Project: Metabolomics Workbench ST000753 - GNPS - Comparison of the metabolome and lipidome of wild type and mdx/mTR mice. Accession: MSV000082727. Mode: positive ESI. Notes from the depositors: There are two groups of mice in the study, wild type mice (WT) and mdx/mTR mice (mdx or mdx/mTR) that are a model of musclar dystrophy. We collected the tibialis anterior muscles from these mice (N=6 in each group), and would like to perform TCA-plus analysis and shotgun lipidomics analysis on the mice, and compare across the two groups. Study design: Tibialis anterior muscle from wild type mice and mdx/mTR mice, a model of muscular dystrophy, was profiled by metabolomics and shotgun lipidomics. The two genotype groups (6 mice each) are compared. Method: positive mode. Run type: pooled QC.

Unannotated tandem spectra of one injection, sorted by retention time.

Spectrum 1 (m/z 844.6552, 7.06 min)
#m/z,height
184.073,10
786.599,100
844.651,23

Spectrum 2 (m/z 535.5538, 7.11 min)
#m/z,height
252.266,9
253.270,9
264.268,93
265.271,100
270.279,2
271.286,2
282.278,13
283.282,14
505.516,8
517.516,30
533.825,2

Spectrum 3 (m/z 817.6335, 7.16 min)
#m/z,height
184.073,13
185.076,1
186.080,2
187.080,1
465.349,1
634.521,1
758.521,6
759.577,7
759.634,25
799.657,1
817.623,100

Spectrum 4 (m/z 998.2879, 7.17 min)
#m/z,height
207.033,1
221.085,2
223.062,2
266.999,3
281.052,10
297.084,3
341.018,10
355.070,28
371.102,35
415.035,2
429.089,24
445.120,23
503.107,14
519.139,5
577.130,1
593.157,1
651.141,1
725.166,1
741.196,1
947.214,1
963.254,23
998.289,100

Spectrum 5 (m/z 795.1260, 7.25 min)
#m/z,height
125.000,4
184.073,100
185.077,4
526.326,4
598.563,3
624.564,2
625.576,2
653.550,10
654.552,9
722.540,5
723.550,3
748.570,5
749.567,2
781.563,2
781.623,21
782.622,17
792.052,3
795.116,11

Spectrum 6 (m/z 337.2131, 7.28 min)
#m/z,height
59.063,100
278.149,2
279.088,2
337.213,48

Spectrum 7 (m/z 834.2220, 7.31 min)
#m/z,height
146.981,1
184.073,3
207.030,1
223.062,3
266.999,3
281.050,6
297.081,2
341.018,5
355.068,21
371.101,26
429.088,8
445.118,10
447.098,2
503.113,1
521.115,1
650.583,5
651.518,2
651.585,3
774.568,5
775.503,1
775.565,7
834.216,100

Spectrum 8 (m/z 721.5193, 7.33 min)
#m/z,height
253.253,1
579.533,13
580.536,100

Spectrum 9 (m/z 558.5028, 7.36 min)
#m/z,height
257.212,2
285.242,11
313.271,14
341.298,1
341.317,1
523.469,100
541.489,4
558.510,15

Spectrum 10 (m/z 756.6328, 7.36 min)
#m/z,height
184.075,8
224.235,2
236.240,12
264.268,13
282.277,2
338.279,1
339.279,2
340.359,2
470.356,2
558.558,11
560.576,3
576.573,44
594.578,5
594.611,1
613.544,3
613.572,2
614.555,9
615.562,47
738.619,100
738.688,1

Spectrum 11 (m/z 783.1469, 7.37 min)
#m/z,height
125.002,5
184.073,100
185.075,20
264.277,5
584.567,5
641.585,7
724.534,5
764.603,5
764.646,8
765.639,21

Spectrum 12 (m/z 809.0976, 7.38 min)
#m/z,height
146.986,7
184.073,70
507.368,5
603.525,9
624.565,17
624.617,5
625.502,7
625.573,64
626.544,9
627.524,11
725.503,7
748.551,17
749.562,100
750.503,7
750.571,17
751.520,20
774.581,9
782.590,8
784.577,19
788.615,26
789.618,7
809.103,95

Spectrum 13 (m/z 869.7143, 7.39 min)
#m/z,height
184.073,13
810.554,2
811.663,100
869.714,19

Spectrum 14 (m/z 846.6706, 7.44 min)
#m/z,height
184.073,11
788.615,100

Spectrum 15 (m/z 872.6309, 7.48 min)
#m/z,height
184.073,12
789.625,1
813.567,2
814.632,100

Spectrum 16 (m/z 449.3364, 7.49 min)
#m/z,height
59.063,41
419.318,14
449.338,100

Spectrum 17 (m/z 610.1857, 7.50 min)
#m/z,height
73.048,1
147.066,2
221.084,8
266.999,7
281.050,9
311.258,6
313.273,4
326.965,1
337.275,3
339.290,8
341.020,1
355.070,44
371.105,2
400.983,5
415.036,3
489.056,2
575.502,22
577.115,1
593.167,1
593.514,2
610.184,100

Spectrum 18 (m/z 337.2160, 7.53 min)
#m/z,height
59.063,100
59.087,2
93.069,4
135.116,5
279.120,5
337.211,53

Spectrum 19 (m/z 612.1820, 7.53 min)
#m/z,height
221.084,5
267.003,2
268.994,2
281.048,4
283.055,3
312.267,4
313.269,9
314.278,10
315.273,3
315.293,2
337.277,6
338.276,9
339.289,6
340.299,3
355.071,15
356.059,3
356.085,4
357.071,16
417.037,4
576.504,16
577.510,33
612.182,100

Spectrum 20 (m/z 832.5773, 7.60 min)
#m/z,height
146.984,1
170.128,1
184.074,14
185.076,2
627.517,1
627.556,1
649.505,5
649.529,4
652.638,1
691.619,1
773.511,10
773.550,2
773.580,1
773.614,1
773.647,1
774.590,1
774.657,12
814.662,1
815.611,1
830.061,1
832.585,100

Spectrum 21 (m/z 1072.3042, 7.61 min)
#m/z,height
221.084,1
223.063,1
266.998,2
281.052,6
295.103,1
297.082,1
341.019,6
355.071,21
371.102,23
415.038,1
429.090,15
445.121,16
503.107,8
519.137,4
577.127,3
593.161,1
667.173,1
799.186,1
815.212,1
1021.234,1
1037.272,19
1072.307,100

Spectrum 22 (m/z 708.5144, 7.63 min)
#m/z,height
439.205,2
495.268,9
551.330,15
575.491,1
607.393,19
663.451,49
667.238,2
691.559,1
708.509,100

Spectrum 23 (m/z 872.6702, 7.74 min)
#m/z,height
184.073,13
185.077,1
787.672,1
813.588,2
813.687,6
814.612,3
814.687,100

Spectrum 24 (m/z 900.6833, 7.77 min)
#m/z,height
86.101,1
184.073,8
602.364,2
652.596,1
652.631,1
776.605,3
813.683,17
815.676,1
815.701,1
815.728,1
835.689,1
840.639,1
841.649,1
842.648,2
842.678,1
842.710,1
870.601,1
882.583,1
900.680,100

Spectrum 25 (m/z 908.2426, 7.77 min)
#m/z,height
223.063,2
266.995,2
281.053,5
297.085,2
341.019,5
355.070,15
371.101,21
415.040,1
429.087,8
445.117,14
503.107,2
519.132,2
521.114,1
850.643,1
850.674,1
908.238,100

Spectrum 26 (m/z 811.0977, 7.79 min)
#m/z,height
184.073,23
264.269,3
587.601,2
626.587,11
627.583,77
750.569,7
750.590,4
751.577,100
752.588,5
786.614,3
792.658,13
808.037,3
808.581,5

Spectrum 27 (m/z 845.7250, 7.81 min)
#m/z,height
184.073,14
787.586,3
787.666,100
845.715,24

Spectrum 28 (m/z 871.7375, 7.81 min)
#m/z,height
184.072,14
812.566,1
813.610,1
813.682,100
871.734,20

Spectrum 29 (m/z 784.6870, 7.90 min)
#m/z,height
184.073,14
236.237,2
252.269,1
264.268,18
282.279,1
574.597,2
586.591,11
588.609,2
601.516,1
604.601,46
622.611,7
643.596,1
725.507,2
766.655,100

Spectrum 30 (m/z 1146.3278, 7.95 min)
#m/z,height
221.084,2
223.063,1
266.999,2
281.052,7
295.104,1
297.082,2
341.018,7
355.070,23
371.101,26
415.036,2
429.089,23
445.120,21
503.107,10
519.138,5
577.127,3
651.142,2
741.194,1
889.233,1
1095.256,3
1111.289,27
1142.662,1
1146.322,100
